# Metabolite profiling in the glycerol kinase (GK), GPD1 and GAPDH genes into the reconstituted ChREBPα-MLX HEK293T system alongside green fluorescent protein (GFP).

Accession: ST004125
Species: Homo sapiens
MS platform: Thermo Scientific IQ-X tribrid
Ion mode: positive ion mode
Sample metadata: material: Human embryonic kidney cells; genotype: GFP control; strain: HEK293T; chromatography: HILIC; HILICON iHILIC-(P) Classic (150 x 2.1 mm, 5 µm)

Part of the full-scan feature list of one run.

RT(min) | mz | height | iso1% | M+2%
7.90 | 298.097 | 2.2e5 | - | -
7.90 | 355.235 | 2.2e5 | - | -
7.90 | 387.154 | 1.9e5 | - | -
7.90 | 292.103 | 1.7e5 | - | -
7.90 | 286.152 | 1.6e5 | - | -
7.90 | 456.202 | 1.5e5 | - | -
7.90 | 198.209 | 1.5e5 | - | -
7.90 | 218.114 | 1.4e5 | - | -
7.90 | 246.080 | 1.4e5 | - | -
7.90 | 234.020 | 1.4e5 | - | -
7.90 | 250.051 | 1.3e5 | - | -
7.90 | 426.209 | 1.2e5 | - | -
7.90 | 168.066 | 1.1e5 | - | -
7.90 | 176.103 | 1.1e5 | - | -
7.90 | 589.283 | 7.6e4 | - | -
7.90 | 172.153 | 7.4e4 | - | -
7.90 | 82.065 | 5.8e4 | - | -
7.90 | 180.062 | 5.6e4 | - | -
7.90 | 163.054 | 4.9e4 | - | -
7.90 | 374.215 | 4.0e4 | - | -
7.90 | 147.113 | 3.9e4 | - | -
7.90 | 247.048 | 3.5e4 | - | -
7.92 | 304.162 | 6.4e5 | - | -
7.92 | 428.180 | 4.5e5 | - | -
7.92 | 152.049 | 4.2e5 | - | -
7.92 | 131.082 | 4.1e5 | - | -
7.92 | 219.098 | 2.6e5 | - | -
7.92 | 164.056 | 1.8e5 | - | -
7.92 | 271.104 | 1.1e5 | - | -
7.92 | 301.188 | 9.8e4 | - | -
7.92 | 365.204 | 9.6e4 | - | -
7.92 | 235.093 | 8.0e4 | - | -
7.92 | 123.079 | 4.2e4 | - | -
7.95 | 192.033 | 6.4e5 | - | -
7.95 | 101.060 | 4.7e5 | - | -
7.95 | 246.182 | 2.6e5 | - | -
7.95 | 100.076 | 2.2e5 | - | -
7.97 | 395.162 | 3.6e5 | - | -
7.97 | 146.027 | 2.3e5 | - | -
7.97 | 235.634 | 2.2e5 | - | -
7.97 | 353.124 | 1.4e5 | - | -
7.97 | 230.186 | 1.3e5 | - | -
7.97 | 98.984 | 1.3e5 | - | -
7.97 | 366.025 | 8.4e4 | - | -
7.97 | 150.076 | 8.2e4 | - | -
8.00 | 427.107 | 5.4e5 | - | -
8.00 | 120.102 | 4.3e5 | - | -
8.00 | 411.166 | 3.7e5 | - | -
8.00 | 102.091 | 3.5e5 | - | -
8.00 | 578.228 | 2.7e5 | - | -
8.00 | 340.029 | 1.0e5 | - | -
8.00 | 288.047 | 6.5e4 | - | -
8.02 | 405.096 | 3.1e5 | - | -
8.02 | 242.060 | 2.8e5 | - | -
8.02 | 407.116 | 2.5e5 | - | -
8.02 | 320.037 | 2.0e5 | - | -
8.02 | 254.019 | 1.6e5 | - | -
8.02 | 130.061 | 1.3e5 | - | -
8.02 | 345.106 | 1.3e5 | - | -
8.02 | 467.082 | 8.2e4 | - | -
8.02 | 439.976 | 7.9e4 | - | -
8.05 | 125.000 | 6.2e5 | - | -
8.05 | 91.784 | 2.9e5 | - | -
8.05 | 389.122 | 2.7e5 | - | -
8.05 | 91.786 | 2.5e5 | - | -
8.05 | 431.120 | 2.4e5 | - | -
8.05 | 183.417 | 1.7e5 | - | -
8.05 | 184.733 | 1.7e5 | - | -
8.05 | 238.045 | 1.5e5 | - | -
8.05 | 186.053 | 1.0e5 | - | -
8.05 | 491.157 | 7.8e4 | - | -
8.05 | 364.703 | 6.6e4 | - | -
8.05 | 276.156 | 5.9e4 | - | -
8.05 | 80.974 | 4.4e4 | - | -
8.07 | 315.143 | 3.7e5 | - | -
8.07 | 126.022 | 2.2e5 | - | -
8.07 | 92.037 | 9.9e4 | - | -
8.07 | 71.073 | 6.3e4 | - | -
8.10 | 184.050 | 2.0e5 | - | -
8.10 | 308.064 | 8.6e4 | - | -
8.12 | 356.087 | 3.2e5 | - | -
8.12 | 378.069 | 2.3e5 | - | -
8.12 | 363.077 | 1.5e5 | - | -
8.12 | 394.043 | 1.4e5 | - | -
8.12 | 199.017 | 1.4e5 | - | -
8.12 | 442.050 | 1.4e5 | - | -
8.12 | 112.051 | 1.3e5 | - | -
8.12 | 163.116 | 1.2e5 | - | -
8.12 | 106.086 | 1.1e5 | - | -
8.12 | 544.249 | 7.5e4 | - | -
8.15 | 88.112 | 5.8e5 | - | -
8.15 | 252.108 | 1.4e5 | - | -
8.15 | 235.093 | 1.4e5 | - | -
8.15 | 351.041 | 1.2e5 | - | -
8.15 | 250.998 | 1.1e5 | - | -
8.15 | 405.199 | 1.1e5 | - | -
8.15 | 263.050 | 1.1e5 | - | -
8.15 | 258.984 | 9.9e4 | - | -
8.15 | 412.042 | 7.8e4 | - | -
8.15 | 184.045 | 6.0e4 | - | -
